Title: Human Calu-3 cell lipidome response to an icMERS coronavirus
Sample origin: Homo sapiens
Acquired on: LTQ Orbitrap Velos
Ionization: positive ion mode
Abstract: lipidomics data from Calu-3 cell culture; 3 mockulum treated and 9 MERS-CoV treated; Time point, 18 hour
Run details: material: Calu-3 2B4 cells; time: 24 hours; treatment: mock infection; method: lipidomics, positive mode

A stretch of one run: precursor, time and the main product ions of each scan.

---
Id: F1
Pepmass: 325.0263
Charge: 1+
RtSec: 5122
moz: [224.979,266.005,266.989]
i: [35.6,42.7,100.0]

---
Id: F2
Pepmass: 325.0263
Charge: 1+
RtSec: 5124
moz: [95.132,124.010,127.082,138.084,139.092,147.110,151.167,175.160,190.104,194.162,197.175,202.099,209.224,210.237,211.078,213.183,238.256,241.129,244.044,251.270,253.302,265.209,266.166,267.138,268.196,274.180,279.092,280.313,282.308,285.204,289.215,290.177,307.278,308.329,309.329,318.307]
i: [5.2,6.5,4.6,5.3,4.4,4.4,6.5,4.8,7.0,6.3,5.1,5.6,6.7,8.0,4.3,5.9,13.4,5.7,9.5,9.1,4.4,8.3,47.6,10.4,23.1,8.1,6.7,6.3,6.3,5.5,10.3,6.7,12.9,100.0,54.3,14.0]

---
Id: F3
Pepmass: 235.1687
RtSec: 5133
moz: [149.099,157.034,161.122,173.176,175.138,179.118,192.972,194.054,199.101,207.182,208.013,217.256,218.106]
i: [5.1,4.2,6.1,12.8,14.7,19.8,100.0,6.0,4.6,13.5,4.0,84.8,8.4]

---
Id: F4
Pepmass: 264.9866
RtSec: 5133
moz: [221.992,222.977,223.978,224.979,247.242,264.987]
i: [4.8,100.0,76.5,23.9,6.1,41.4]

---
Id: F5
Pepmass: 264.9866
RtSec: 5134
moz: [109.070,111.031,123.073,149.140,151.128,155.128,165.146,177.195,181.093,184.095,207.178,208.206,219.252,222.244,223.056,237.223,246.027,247.243,248.281]
i: [6.6,4.2,8.6,8.3,4.8,4.8,5.5,5.3,4.8,4.5,10.6,4.1,7.9,6.5,9.9,11.6,4.7,100.0,7.2]

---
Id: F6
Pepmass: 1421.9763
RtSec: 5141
moz: [399.208,585.370,770.788,810.832,821.560,836.770,862.713,868.033,894.808,940.008,972.284,977.848,1004.099,1015.001,1051.130,1073.168,1111.892,1115.425,1134.094,1153.694,1177.601,1193.305,1223.428,1247.409,1248.673,1254.445,1257.940,1265.695,1319.494,1360.597,1362.332,1363.499,1364.442,1378.889,1385.487,1403.777]
i: [9.8,19.3,23.1,13.6,43.0,34.3,14.6,10.6,13.4,22.2,24.4,21.4,36.2,10.5,13.0,9.2,14.8,24.5,28.5,20.6,16.3,9.1,51.9,10.5,13.8,35.6,9.3,36.1,17.4,12.2,88.4,8.9,32.8,15.8,100.0,29.0]

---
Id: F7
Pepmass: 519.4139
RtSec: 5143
moz: [180.096,195.104,255.202,265.234,271.834,283.108,305.092,319.261,349.677,363.297,365.307,379.176,387.317,405.273,416.352,417.457,420.342,423.501,425.477,434.143,436.143,437.207,438.378,445.484,457.473,459.382,460.678,461.453,475.243,483.570,485.503,501.584,502.403,503.391,510.513,511.490]
i: [4.8,6.8,6.2,7.4,7.3,4.4,4.2,7.5,4.3,4.1,5.5,7.2,5.7,4.2,6.0,5.0,4.3,8.3,4.4,16.7,4.7,6.2,4.0,8.3,4.3,23.1,12.5,23.3,4.4,5.3,4.7,100.0,9.5,11.5,9.6,11.7]

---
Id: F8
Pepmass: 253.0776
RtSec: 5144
moz: [123.040,133.002,137.026,151.063,163.068,169.050,175.217,192.969,195.150,207.138,210.918,217.158,225.233,235.212,236.153]
i: [6.2,6.7,4.7,15.6,4.7,4.0,5.1,90.0,9.6,7.9,100.0,8.3,4.2,83.8,13.8]

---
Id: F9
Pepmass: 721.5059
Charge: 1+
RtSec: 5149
moz: [184.097,185.129,371.160,439.331,463.476,519.699,523.587,533.599,550.731,567.627,575.530,603.587,605.634,623.746,632.792,633.656,636.466,637.486,639.379,639.999,645.206,652.249,661.361,662.304,663.310,675.932,676.772,678.796,684.769,685.879,688.878,689.606,702.779,703.768,704.786,711.811]
i: [39.4,12.5,13.4,10.4,8.0,14.2,8.9,13.5,11.3,15.0,14.3,17.1,22.8,9.5,29.9,18.1,18.9,7.9,23.6,8.1,15.0,15.2,100.0,25.0,43.7,10.4,11.1,13.8,14.8,27.3,9.3,13.9,43.5,97.7,65.3,12.3]

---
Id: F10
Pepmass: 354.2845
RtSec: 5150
moz: [103.036,175.021,336.342,337.278]
i: [100.0,54.6,20.3,47.1]

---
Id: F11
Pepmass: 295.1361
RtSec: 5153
moz: [123.140,127.159,139.090,151.125,157.124,177.175,179.064,193.202,207.094,219.121,221.160,232.171,235.157,237.140,249.225,253.229,259.294,267.189,277.247,278.173]
i: [4.9,6.0,4.0,4.5,5.5,5.5,8.3,6.0,9.0,7.0,18.1,4.2,12.2,12.0,12.5,7.1,13.0,6.5,100.0,15.7]

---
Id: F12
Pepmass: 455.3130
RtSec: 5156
moz: [181.155,183.095,223.132,237.089,267.138,283.140,287.303,293.093,295.204,307.348,309.125,311.333,315.364,321.248,323.315,325.231,329.318,330.011,335.258,367.384,370.066,371.361,373.091,381.194,393.349,394.373,395.335,397.212,399.350,405.365,409.479,419.417,425.306,436.517,437.431,438.449]
i: [4.8,4.6,9.9,4.6,4.3,8.6,6.9,5.8,7.1,5.1,7.2,9.0,12.7,9.6,7.3,18.3,5.1,7.1,8.3,8.5,6.6,6.7,17.9,6.0,5.8,9.3,20.6,21.7,4.8,5.5,6.0,9.7,5.9,11.6,100.0,37.7]

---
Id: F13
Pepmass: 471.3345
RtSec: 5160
moz: [137.091,177.093,217.000,227.201,253.078,270.275,271.273,283.240,297.281,301.319,310.167,311.301,319.233,329.278,330.185,331.251,353.314,383.349,386.258,387.309,389.257,397.303,398.430,408.282,409.288,411.334,413.418,414.283,426.252,435.230,439.451,449.438,452.881,454.493,455.451,456.319]
i: [7.5,8.0,8.0,10.7,15.4,45.0,21.9,25.2,11.1,9.4,8.4,14.1,7.8,12.9,58.0,15.6,8.9,13.0,19.0,16.1,20.3,14.3,9.1,19.8,12.5,100.0,18.1,17.8,9.1,17.9,11.5,8.6,14.8,36.5,12.6,8.2]

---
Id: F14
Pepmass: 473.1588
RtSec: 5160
moz: [116.969,125.924,138.022,157.193,177.813,195.036,237.083,275.959,290.890,296.890,305.093,323.045,361.157,373.194,417.218,458.965]
i: [7.5,4.8,4.2,4.7,5.6,43.0,32.8,5.1,5.9,5.1,5.6,4.3,29.8,4.8,100.0,6.9]

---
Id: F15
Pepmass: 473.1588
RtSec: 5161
moz: [195.099,237.129,333.269,385.373,388.210,413.267,417.361,455.460]
i: [4.8,77.6,5.1,4.9,5.4,10.5,100.0,26.9]

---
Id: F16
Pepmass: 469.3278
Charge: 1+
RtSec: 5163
moz: [213.129,329.192,330.234,337.274,339.280,384.140,395.344,409.389,410.983,427.442,450.528,451.479,452.393]
i: [4.2,100.0,7.2,5.3,4.1,4.6,6.7,14.0,12.9,5.3,7.3,38.5,14.3]

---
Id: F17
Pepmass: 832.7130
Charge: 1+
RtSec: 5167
moz: [183.963,185.020,355.113,745.492,747.618,750.886,772.738,773.563,774.878,814.787,815.868]
i: [100.0,4.5,8.5,4.8,5.6,5.0,6.6,9.0,5.5,14.4,6.9]

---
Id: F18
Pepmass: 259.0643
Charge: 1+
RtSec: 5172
moz: [121.027,147.177,156.939,161.153,163.140,164.098,174.060,175.162,176.942,185.137,187.043,199.105,205.147,213.027,215.185,217.042,223.107,231.176,241.175,242.259,245.087]
i: [20.0,20.9,19.6,8.8,17.1,6.9,24.8,4.6,35.9,12.3,9.7,75.6,7.1,10.4,25.4,37.1,10.5,19.8,100.0,77.0,6.7]

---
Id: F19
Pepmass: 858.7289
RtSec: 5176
moz: [184.017,798.917,823.017,840.128,840.914,841.934]
i: [100.0,10.5,4.5,4.7,8.3,5.2]

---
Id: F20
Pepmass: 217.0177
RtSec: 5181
moz: [58.951,99.088,114.141,121.023,129.086,155.005,157.058,158.964,161.028,171.014,173.084,173.875,175.124,176.018,181.074,198.188,199.115]
i: [11.6,7.0,19.0,6.5,4.4,41.1,93.8,11.8,8.8,4.4,24.6,5.9,9.5,20.9,13.0,5.7,100.0]

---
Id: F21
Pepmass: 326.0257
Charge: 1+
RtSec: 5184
moz: [224.979,266.005,266.989]
i: [36.2,38.8,100.0]

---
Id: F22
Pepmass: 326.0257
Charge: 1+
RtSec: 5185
moz: [83.000,117.048,138.976,175.181,179.027,183.164,193.015,194.009,198.198,202.093,205.171,211.220,222.035,227.278,228.240,235.093,236.251,238.194,240.979,246.290,248.210,261.192,262.308,265.100,266.161,267.112,268.090,280.198,284.304,290.116,307.338,308.303,309.275]
i: [5.7,5.2,5.8,7.8,7.3,6.2,11.0,4.2,7.6,5.7,7.2,4.8,10.0,13.0,5.0,9.3,17.9,20.3,4.6,12.4,8.3,7.6,7.4,14.4,92.5,42.1,31.3,20.3,54.9,8.7,46.6,100.0,42.8]

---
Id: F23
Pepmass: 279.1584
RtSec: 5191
moz: [95.085,98.101,118.908,121.100,123.118,149.024,159.059,210.967,246.874,260.061,261.218]
i: [25.2,20.5,17.5,24.6,31.8,100.0,18.4,19.1,20.5,19.3,21.0]

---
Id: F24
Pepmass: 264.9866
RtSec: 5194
moz: [135.117,221.993,222.977,223.978,224.979,247.242,264.987]
i: [4.2,5.7,100.0,73.0,25.6,5.8,41.5]

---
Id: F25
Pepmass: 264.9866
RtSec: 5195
moz: [83.059,95.097,99.083,109.111,110.121,111.123,113.135,116.088,124.074,135.021,139.049,143.028,146.042,149.095,153.106,161.159,163.206,164.085,165.076,173.100,175.094,182.996,187.163,191.209,204.197,205.152,206.102,207.166,209.098,218.067,219.249,220.280,221.036,223.189,229.159,248.194]
i: [6.5,7.1,12.6,45.8,8.6,16.2,14.9,5.5,8.3,19.2,7.4,5.6,6.5,60.6,11.8,10.3,21.2,18.4,18.1,8.4,13.3,9.5,12.3,39.5,32.4,100.0,35.8,35.7,15.5,13.2,34.2,24.2,9.8,31.4,33.4,13.4]

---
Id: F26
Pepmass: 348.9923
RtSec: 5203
moz: [121.086,151.045,153.015,163.088,216.124,233.275,234.163,241.259,247.262,258.249,261.190,263.177,267.021,273.109,291.311,301.317,305.275,307.306,313.356,331.301,332.404,340.782]
i: [4.7,6.9,8.3,12.8,5.8,8.9,9.9,4.3,4.6,4.4,10.1,6.6,9.2,5.8,15.1,6.4,10.5,9.8,4.4,100.0,20.9,13.8]

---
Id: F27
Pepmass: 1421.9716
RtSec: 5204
moz: [489.476,535.426,669.831,696.764,910.021,969.718,976.472,1049.240,1052.140,1121.332,1179.251,1186.538,1188.087,1237.463,1264.221,1281.412,1289.461,1336.851,1339.430,1342.057,1347.392,1349.319,1361.472,1362.637,1366.028,1370.823,1378.385,1380.110,1391.324,1403.467,1404.314,1412.193]
i: [24.5,48.0,53.0,60.3,51.4,26.3,25.1,38.0,36.2,20.3,32.3,38.0,12.7,94.2,81.8,31.5,30.8,57.5,16.9,73.0,58.9,26.7,40.9,34.3,70.6,40.2,23.9,64.9,18.1,24.2,100.0,26.5]

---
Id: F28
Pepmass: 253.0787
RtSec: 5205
moz: [138.072,169.046,179.084,192.999,195.115,196.170,210.980,217.103,225.229,235.200,236.123]
i: [4.4,4.8,5.3,73.3,9.1,12.8,100.0,12.6,5.4,92.2,8.9]

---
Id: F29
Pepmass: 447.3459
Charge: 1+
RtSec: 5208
moz: [85.042,99.048,141.063,148.966,289.121,307.219,429.355]
i: [21.8,23.1,83.2,8.8,100.0,40.7,6.1]

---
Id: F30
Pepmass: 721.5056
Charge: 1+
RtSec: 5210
moz: [184.110,255.187,274.256,295.346,309.219,321.394,371.044,419.339,469.773,479.510,485.564,522.511,534.621,546.503,574.567,577.491,580.635,589.299,595.564,606.701,611.660,626.605,636.699,637.395,639.507,647.504,659.971,661.007,661.754,662.925,663.961,678.643,679.588,702.763,703.713,704.615]
i: [52.5,15.2,13.8,19.1,12.5,14.9,9.8,9.6,15.6,12.3,28.9,12.2,12.0,12.4,23.5,11.6,10.4,14.6,10.9,9.7,16.7,10.9,23.7,26.4,12.3,10.5,20.3,38.7,53.0,19.4,14.2,17.0,16.9,24.9,100.0,34.5]

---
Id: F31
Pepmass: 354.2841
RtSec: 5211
moz: [103.020,175.045,294.325,336.259,337.397]
i: [100.0,62.5,6.6,18.5,31.3]

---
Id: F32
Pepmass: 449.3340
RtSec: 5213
moz: [111.111,141.060,142.123,143.124,167.088,177.177,179.141,181.129,183.205,227.109,255.189,287.269,288.687,290.259,291.288,308.087,309.289,319.206,339.150,364.220,365.290,367.316,375.412,379.449,385.676,389.351,391.222,403.462,413.487,420.477,431.474,432.513,433.230,441.054]
i: [4.8,44.9,26.7,12.0,5.5,6.0,4.6,6.4,4.3,4.7,6.4,6.6,9.3,30.0,37.2,19.9,18.4,11.6,4.4,4.7,13.8,7.7,5.6,7.1,8.9,44.9,11.5,6.2,12.3,5.2,100.0,22.4,5.8,4.7]

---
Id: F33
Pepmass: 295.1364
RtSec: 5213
moz: [95.085,109.100,123.080,123.116,125.098,137.063,138.000,149.133,165.125,175.074,179.027,187.177,207.099,235.132,237.057,277.140,277.209,290.957]
i: [33.4,31.2,45.7,37.4,33.2,36.0,60.1,57.9,29.4,32.9,100.0,36.2,87.2,48.6,42.6,82.3,83.8,36.2]

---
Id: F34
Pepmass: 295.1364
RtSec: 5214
moz: [123.079,157.077,159.093,179.065,185.206,207.188,221.237,223.274,230.949,235.270,237.114,238.257,239.101,249.292,253.174,259.235,277.285,278.294]
i: [8.6,7.0,6.1,10.1,4.1,6.7,5.6,5.1,5.5,27.8,14.2,5.7,10.1,4.9,6.4,6.6,100.0,8.3]

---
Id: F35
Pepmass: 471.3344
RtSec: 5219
moz: [203.084,227.102,234.267,253.175,255.130,268.297,270.327,281.243,287.074,291.289,292.162,297.184,301.250,327.239,329.321,330.340,331.320,333.181,339.353,341.312,383.269,386.255,387.087,389.178,394.386,397.330,411.356,412.389,413.421,415.234,429.511,441.463,452.447,453.451,454.356,462.751]
i: [9.7,8.7,7.0,12.9,13.7,7.1,38.6,9.6,6.4,7.1,7.4,17.3,18.6,6.8,23.1,38.8,6.3,8.0,11.2,21.6,12.3,22.0,12.5,13.2,8.1,21.6,45.1,17.5,18.1,7.2,12.3,8.7,18.5,100.0,26.8,14.5]

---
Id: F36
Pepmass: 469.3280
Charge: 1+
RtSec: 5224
moz: [329.238,330.247,387.230,395.367,409.274,411.321,450.437,451.498,452.551]
i: [100.0,5.3,5.7,5.1,15.0,4.8,4.5,30.5,7.2]

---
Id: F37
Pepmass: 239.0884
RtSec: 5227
moz: [116.968,117.971,138.000,162.000,179.027,180.011,180.995,182.154,195.036,196.039,196.170,197.041,221.201,222.185,239.088]
i: [36.6,13.3,46.0,25.1,77.3,4.4,34.9,19.6,10.5,45.7,4.7,100.0,6.5,6.7,46.9]

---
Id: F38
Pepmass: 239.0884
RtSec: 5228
moz: [129.084,133.069,139.098,149.034,151.050,164.172,165.130,177.133,178.033,178.993,180.165,182.214,193.191,195.186,196.106,197.047,221.165,222.119]
i: [8.5,12.6,6.0,9.5,4.5,5.5,10.7,14.7,7.5,100.0,4.6,9.1,16.3,7.7,18.1,56.8,71.9,17.8]

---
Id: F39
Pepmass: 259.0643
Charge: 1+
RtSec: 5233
moz: [107.076,115.121,123.107,135.052,155.153,157.154,163.124,167.098,171.118,177.046,181.121,185.115,189.097,195.152,199.166,203.243,217.143,231.286,242.155]
i: [11.7,4.2,5.9,14.0,7.6,6.4,4.9,13.3,5.6,35.1,10.0,6.9,4.8,8.0,6.0,8.6,100.0,8.4,26.6]

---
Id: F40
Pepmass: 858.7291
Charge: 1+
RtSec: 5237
moz: [183.961,601.649,602.569,673.700,717.872,734.849,773.586,798.660,822.889,840.907]
i: [100.0,8.4,5.2,4.1,5.3,4.3,9.8,9.4,4.9,14.1]
